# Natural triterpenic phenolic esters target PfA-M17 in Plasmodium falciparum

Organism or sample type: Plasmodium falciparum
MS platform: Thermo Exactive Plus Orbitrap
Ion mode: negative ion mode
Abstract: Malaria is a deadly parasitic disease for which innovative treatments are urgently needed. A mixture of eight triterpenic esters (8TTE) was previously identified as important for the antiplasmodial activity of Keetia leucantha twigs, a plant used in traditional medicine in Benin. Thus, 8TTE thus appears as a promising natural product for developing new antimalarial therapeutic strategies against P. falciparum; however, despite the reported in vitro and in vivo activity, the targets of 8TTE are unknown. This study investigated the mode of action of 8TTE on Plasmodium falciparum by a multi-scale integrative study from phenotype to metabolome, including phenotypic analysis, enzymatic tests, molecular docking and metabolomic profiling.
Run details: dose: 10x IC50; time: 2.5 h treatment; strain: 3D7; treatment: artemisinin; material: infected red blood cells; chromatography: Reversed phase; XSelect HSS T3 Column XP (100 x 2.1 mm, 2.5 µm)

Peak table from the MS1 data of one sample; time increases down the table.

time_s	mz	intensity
843	414.043	8.5e5
843	129.019	8.0e5
843	176.925	5.1e5
844	303.082	2.0e6
844	171.066	4.4e6
844	218.139	3.5e6
844	518.901	7.9e5
844	174.972	5.0e5
845	342.938	4.0e6
845	334.956	2.7e6
845	174.952	1.4e6
845	208.061	1.4e6
845	340.990	1.2e6
845	341.063	4.9e5
846	359.254	1.0e6
846	359.001	6.4e5
846	232.154	3.9e6
846	131.071	2.9e6
846	288.217	6.8e5
847	218.139	3.7e6
847	175.096	3.0e6
847	174.085	2.4e6
848	174.960	9.3e5
848	273.072	2.1e6
849	158.118	2.2e6
849	372.901	1.1e6
849	230.175	8.4e5
849	548.865	8.2e5
849	189.076	5.6e5
849	235.118	4.2e5
850	196.938	1.3e6
850	246.170	9.1e5
851	260.149	1.5e6
851	268.191	7.9e5
851	200.128	6.7e5
851	176.100	1.5e6
852	161.081	2.7e6
854	452.951	1.5e6
854	777.947	1.0e6
854	158.081	1.0e6
855	303.082	4.5e6
855	853.048	5.0e5
855	427.017	4.9e5
855	304.077	9.5e5
855	443.384	6.9e5
856	401.014	8.3e5
856	355.332	9.2e5
856	317.098	7.6e5
857	391.308	1.9e6
857	363.119	5.4e5
857	501.426	5.1e5
858	143.034	3.9e6
858	157.086	2.4e6
858	272.222	8.9e5
858	511.410	6.6e5
858	388.233	6.0e5
860	304.175	2.1e6
861	289.067	1.1e6
862	286.238	3.7e6
862	196.975	5.5e5
862	182.988	3.1e6
862	180.029	6.6e5
864	248.022	6.5e5
864	215.175	4.9e5
864	303.082	2.9e6
864	377.134	7.6e5
865	157.050	4.7e5
866	182.988	4.1e6
866	598.049	8.1e5
866	211.097	5.4e5
867	158.081	1.5e6
867	112.985	6.1e5
867	163.039	5.2e5
867	410.026	5.1e5
867	243.009	6.9e5
867	212.128	6.4e5
869	182.988	4.2e6
869	355.259	3.0e6
869	233.102	1.9e6
869	170.118	9.7e5
869	329.280	9.0e5
870	228.196	1.7e6
870	261.133	4.9e5
872	156.102	4.6e6
872	172.097	2.3e6
873	228.159	1.7e6
874	127.076	1.3e6
874	224.056	9.2e5
874	292.175	9.0e5
874	129.055	2.2e6
875	172.097	3.8e6
875	256.227	5.4e5
876	305.080	7.2e5
876	317.061	5.2e5
877	268.131	2.4e6
877	226.995	2.7e6
877	270.128	8.0e5
878	214.180	4.3e6
878	141.016	1.9e6
878	169.048	7.5e5
878	217.071	4.2e6
878	341.038	1.4e6
878	401.337	9.7e5
878	300.180	7.1e5
878	457.601	5.8e5
879	233.029	4.5e5
880	121.029	4.0e6
880	208.133	2.1e6
882	244.154	1.5e6
882	187.060	7.0e5
882	224.056	1.9e6
882	306.047	1.3e6
883	214.180	3.8e6
883	280.131	9.7e5
884	284.222	2.1e6
884	242.139	4.7e5
885	157.086	4.5e6
886	196.024	5.5e5
886	354.075	4.8e5
887	143.071	1.9e6
887	230.139	7.1e5
888	331.259	4.3e5
888	191.019	2.4e6
888	369.589	9.4e5
888	404.264	6.1e5
889	343.097	7.3e5
890	392.264	1.3e6
890	203.109	1.0e6
890	241.105	7.7e5
890	200.985	5.6e5
890	286.238	2.8e6
890	333.191	7.4e5
890	327.197	6.2e5
890	317.196	6.2e5
892	388.269	2.1e6
892	139.076	1.3e6
892	165.018	4.2e6
892	156.946	2.9e6
892	302.051	1.4e6
892	496.025	8.7e5
892	315.180	8.1e5
892	386.253	7.2e5
893	282.206	3.3e6
894	388.233	4.5e5
894	384.238	9.8e5
896	121.029	4.2e6
896	166.022	2.0e6
897	214.180	2.7e6
897	191.092	2.6e6
897	316.212	1.8e6
897	187.097	1.7e6
897	224.128	5.0e5
897	264.136	2.0e6
897	345.238	1.5e6
897	242.212	1.1e6
897	198.113	6.4e5
897	341.243	5.7e5
898	238.071	5.3e5
899	156.945	2.7e6
899	191.092	2.4e6
899	345.275	2.3e6
899	374.253	1.1e6
899	378.248	4.9e5
899	143.107	4.9e5
900	226.144	1.9e6
900	286.165	6.9e5
901	450.081	4.8e5
902	144.066	4.3e6
902	247.118	5.1e5
902	319.175	4.2e5
903	406.243	7.7e5
903	347.170	1.4e6
903	402.248	1.3e6
905	225.112	1.7e6
905	243.170	4.8e5
905	173.077	4.5e5
907	258.206	8.7e5
907	305.550	5.3e5
907	144.102	4.2e5
908	175.096	4.2e6
908	188.092	2.6e6
909	156.945	3.1e6
909	214.180	2.3e6
909	191.019	2.0e6
909	359.124	5.3e5
910	170.082	4.7e6
910	217.071	3.0e6
910	128.108	4.8e5
910	172.097	1.1e6
911	191.092	2.4e6
911	202.108	1.1e6
911	189.076	8.7e5
912	156.945	3.0e6
912	657.939	2.0e6
912	129.055	6.4e5
913	159.066	3.6e6
913	402.009	3.1e6
913	328.248	2.6e6
913	579.025	2.3e6
913	240.484	1.4e6
913	503.957	9.2e5
913	256.227	7.7e5
913	287.197	5.3e5
914	465.981	2.7e6
914	354.982	7.8e5
914	354.921	4.6e5
914	137.024	4.0e6
914	264.951	1.5e6
914	396.993	1.1e6
914	322.002	9.0e5
914	645.012	8.5e5
914	302.232	7.5e5
914	300.180	6.4e5
914	142.087	5.5e5
915	142.123	9.9e5
915	169.086	5.7e5
915	337.034	2.2e6
915	171.066	1.3e6
916	284.222	2.7e6
916	353.028	1.4e6
916	354.973	7.3e5
916	191.019	2.3e6
916	286.933	1.6e6
916	747.934	1.2e6
916	300.217	7.0e5
917	203.092	7.4e5
917	388.943	5.4e5
918	250.121	5.5e5
918	552.891	1.1e6
918	172.097	1.1e6
918	154.123	6.6e5
919	706.872	1.7e6
919	796.867	3.7e6
919	274.165	3.0e6
919	241.318	1.8e6
919	184.985	1.8e6
919	290.947	1.6e6
919	982.080	1.1e6
919	732.118	6.8e5
919	142.123	5.5e5
919	176.935	5.1e5
919	162.982	4.9e5
919	144.074	4.8e5
919	926.018	4.6e5
920	167.978	5.4e5
921	264.958	3.5e6
921	162.982	7.9e5
921	264.925	6.1e5
921	200.128	4.4e5
922	185.081	3.3e6
922	284.144	2.0e6
922	787.939	1.9e6
922	264.997	4.8e5
922	264.338	4.5e5
922	279.147	5.3e5
922	182.118	4.6e5
923	442.015	2.2e6
923	262.121	5.9e5
923	390.248	5.4e5
923	244.154	4.5e6
923	240.976	1.9e6
923	290.160	8.6e5
923	266.115	7.3e5
924	286.165	1.5e6
924	260.487	4.2e5
924	226.144	3.2e6
924	658.923	2.3e6
924	303.191	1.8e6
924	155.071	1.5e6
924	141.016	9.2e5
924	697.945	4.7e5
925	400.943	2.4e6
925	246.940	2.0e6
925	156.945	1.5e6
925	504.941	7.3e5
925	199.968	4.9e5
926	158.118	1.4e6
927	306.191	2.7e6
927	771.944	7.6e5
927	989.952	6.9e5
927	238.071	6.0e5
929	506.001	1.3e6
929	252.991	7.1e5
929	376.078	5.6e5
930	508.993	7.5e5
930	343.259	6.7e5
930	506.011	5.9e5
930	126.499	5.2e5
930	289.164	2.4e6
930	238.891	6.9e5
930	229.143	4.9e5
930	266.133	4.5e5
931	847.464	8.6e5
932	527.968	1.7e6
932	401.014	5.0e5
932	847.965	4.3e5
934	620.423	5.5e5
934	411.394	4.7e5
934	734.861	4.7e5
935	366.927	6.1e5
935	357.275	5.0e5
936	415.353	2.0e6
937	404.264	1.0e6
938	391.308	8.5e5
938	288.144	7.1e5
938	300.180	4.2e5
939	368.183	4.7e5
939	298.238	2.7e6
939	428.130	1.3e6
940	286.238	4.6e6
941	254.066	8.8e5
941	344.243	6.2e5
943	258.134	4.4e5
944	420.259	6.0e5
945	533.416	6.9e5
945	406.280	6.1e5
945	501.334	5.0e5
946	652.209	1.1e6
946	256.227	2.5e6
946	300.253	1.3e6
946	325.601	9.3e5
947	427.123	8.4e5
947	401.337	8.0e5
947	413.125	4.3e5
947	271.202	9.6e5
950	272.222	1.6e6
957	397.306	2.4e6
958	270.207	3.6e6
959	296.186	1.9e6
959	356.207	5.6e5
960	462.191	4.3e5
961	300.217	9.1e5
961	268.227	1.2e6
962	254.212	1.1e6
966	395.290	7.5e5
968	535.083	9.8e5
970	273.181	7.8e5
970	445.327	5.1e5
970	388.270	4.7e5
972	319.212	1.7e6
973	432.259	8.9e5
973	261.133	1.6e6
975	343.259	8.6e5
975	594.003	7.0e5
976	456.296	4.3e5
977	286.238	4.3e6
978	296.186	5.4e5
979	290.196	5.6e5
980	533.415	9.6e5
981	264.244	6.6e5
981	314.196	1.3e6
982	403.555	7.9e5
982	385.270	5.8e5
982	476.369	2.2e6
982	808.116	9.8e5
983	282.147	2.3e6
983	350.217	5.5e5
983	501.334	4.5e5
985	287.197	2.6e6
985	387.285	8.3e5
985	515.405	5.4e5
986	268.227	2.5e6
986	359.124	5.3e5
986	517.421	5.1e5
987	270.243	1.4e6
987	505.348	4.2e5
988	258.170	2.7e6
988	420.259	1.8e6
988	355.259	6.7e5
988	299.233	4.9e5
990	357.311	3.0e6
990	359.254	1.6e6
990	393.288	5.7e5
992	274.165	1.7e6
993	634.319	2.4e6
993	259.165	1.2e6
993	447.306	5.9e5
995	270.170	4.5e5
997	459.306	2.6e6
997	440.312	4.7e5
997	266.175	5.3e5
998	351.264	5.2e5
999	628.646	6.8e5
1001	547.431	2.5e6
1001	272.186	6.8e5
1001	528.436	5.9e5
1002	302.195	5.8e5
1002	355.295	6.3e5
1003	314.196	1.5e6
1003	289.165	6.7e5
1003	545.415	6.0e5
1005	763.360	4.4e5
1005	345.274	4.6e5
1006	285.254	8.5e5
1008	258.134	5.1e5
1009	432.179	2.0e6
1010	559.394	7.2e5
1010	533.415	4.4e5
1011	343.259	1.7e6
1012	584.499	5.0e5
